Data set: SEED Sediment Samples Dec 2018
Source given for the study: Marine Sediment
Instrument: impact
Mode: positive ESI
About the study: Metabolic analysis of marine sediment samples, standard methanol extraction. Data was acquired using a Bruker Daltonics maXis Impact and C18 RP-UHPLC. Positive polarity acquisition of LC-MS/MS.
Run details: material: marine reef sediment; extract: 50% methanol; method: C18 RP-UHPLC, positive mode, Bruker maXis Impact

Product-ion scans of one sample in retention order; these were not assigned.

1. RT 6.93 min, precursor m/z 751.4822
m/z	intensidade
751.4826	1000
751.8496	11
751.9438	7

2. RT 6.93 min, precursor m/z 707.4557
m/z	intensidade
707.4564	1000
707.8121	13
707.9042	8

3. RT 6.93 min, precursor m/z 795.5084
m/z	intensidade
795.5085	1000

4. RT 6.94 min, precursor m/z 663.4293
m/z	intensidade
663.4301	1000
663.7737	14
663.8635	9

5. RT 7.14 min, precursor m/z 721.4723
m/z	intensidade
721.4710	1000
200.9518	79
719.4391	76
307.2614	70
310.9232	61
226.9495	60
154.1579	46

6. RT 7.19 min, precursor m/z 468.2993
m/z	intensidade
468.2970	1000
227.1986	48
80.0555	44

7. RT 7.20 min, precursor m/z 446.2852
m/z	intensidade
446.2846	1000
89.0599	67
443.3081	60

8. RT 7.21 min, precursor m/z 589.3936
m/z	intensidade
589.3915	1000
200.9534	113
190.9240	58

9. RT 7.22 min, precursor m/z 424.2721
m/z	intensidade
424.2732	1000
324.3194	299

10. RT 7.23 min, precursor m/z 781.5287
m/z	intensidade
781.5295	1000
276.2286	33
158.9626	17
303.2380	13
89.0596	12

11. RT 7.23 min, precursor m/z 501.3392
m/z	intensidade
501.3433	1000
90.9778	105
158.9669	101
226.9506	100
249.1600	95

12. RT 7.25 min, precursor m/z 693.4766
m/z	intensidade
693.4758	1000
226.9522	16
158.9632	13
437.1995	13
438.1974	12
656.9108	10
307.2611	10
303.2290	10
200.9496	7
288.9248	6
656.4084	6
218.9179	5
133.1021	5

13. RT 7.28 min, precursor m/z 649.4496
m/z	intensidade
649.4496	1000
646.3661	31
647.3776	25

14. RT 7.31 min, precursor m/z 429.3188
m/z	intensidade
429.3189	1000
311.2955	107
312.2963	14
158.9646	8
90.9763	6

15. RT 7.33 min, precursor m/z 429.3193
m/z	intensidade
429.3179	1000
311.2923	316
158.9649	97
90.9773	96
312.2970	94
226.9524	49

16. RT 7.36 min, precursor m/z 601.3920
m/z	intensidade
601.3909	1000
200.9517	143
128.9549	38

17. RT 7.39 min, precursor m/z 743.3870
m/z	intensidade
743.3853	1000
723.4257	48
741.4384	42
200.9524	40
226.9518	39
278.9156	27
741.4944	23
740.4152	22

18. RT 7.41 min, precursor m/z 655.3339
m/z	intensidade
655.3334	1000
653.4188	12
200.9523	11
543.1946	11
599.2563	8
651.8931	8

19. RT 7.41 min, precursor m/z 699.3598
m/z	intensidade
699.3577	1000
158.9646	75
226.9520	71
697.4416	57
200.9561	52
655.0565	42
216.9193	41

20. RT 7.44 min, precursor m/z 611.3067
m/z	intensidade
611.3085	1000
200.9519	56
336.9297	17
216.9207	15
607.8997	12
226.9506	12
90.9794	9

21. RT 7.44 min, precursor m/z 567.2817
m/z	intensidade
567.2823	1000
226.9526	14
158.9642	13
227.2054	9
228.2046	6
128.9504	5

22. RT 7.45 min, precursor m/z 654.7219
m/z	intensidade
654.7217	1000
611.3632	76
611.0249	75
190.9216	56

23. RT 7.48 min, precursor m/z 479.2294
m/z	intensidade
479.2301	1000
477.2980	16

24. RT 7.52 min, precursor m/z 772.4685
m/z	intensidade
772.4686	1000
307.2647	56
226.9523	40
706.4305	38
158.9639	24
89.0611	18
706.9230	16
294.9348	16
308.2661	14
736.4428	13
200.9503	13
768.8052	13
769.4812	10
769.1310	10
736.9379	10
87.0438	10

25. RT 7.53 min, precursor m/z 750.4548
m/z	intensidade
750.4564	1000
133.0860	23
684.4161	21
308.2697	21
226.9505	20
216.9263	19
307.2637	17
714.9289	17
684.9156	13
158.9671	12
714.4295	12
748.4460	12
200.9543	10
177.1126	10
747.9476	10

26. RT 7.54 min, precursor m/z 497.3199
m/z	intensidade
497.3183	1000
158.9635	91
90.9761	43
226.9507	43

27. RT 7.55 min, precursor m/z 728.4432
m/z	intensidade
728.4424	1000
307.2589	37
725.4344	24
200.9530	20
709.4075	16
255.2358	16
662.4087	15
264.9263	15
709.7422	14
133.0856	12
692.9056	12

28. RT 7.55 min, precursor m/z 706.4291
m/z	intensidade
706.4299	1000
226.9522	57
307.2596	49
644.0103	34
158.9656	21
90.9779	19
703.4204	19
640.3854	18
200.9498	16
680.7376	16
704.4551	16
438.1926	14

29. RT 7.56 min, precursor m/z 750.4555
m/z	intensidade
750.4586	1000
216.9210	86
684.4141	75
507.2702	51
685.4151	44
684.9070	42
158.9666	35
206.8961	28
307.2561	25
662.3845	25

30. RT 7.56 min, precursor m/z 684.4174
m/z	intensidade
684.4167	1000
307.2626	71
507.2762	44
158.9650	27
648.3915	24
681.4003	23
508.2858	21
682.4060	21
200.9519	20
216.9245	19
682.7451	19
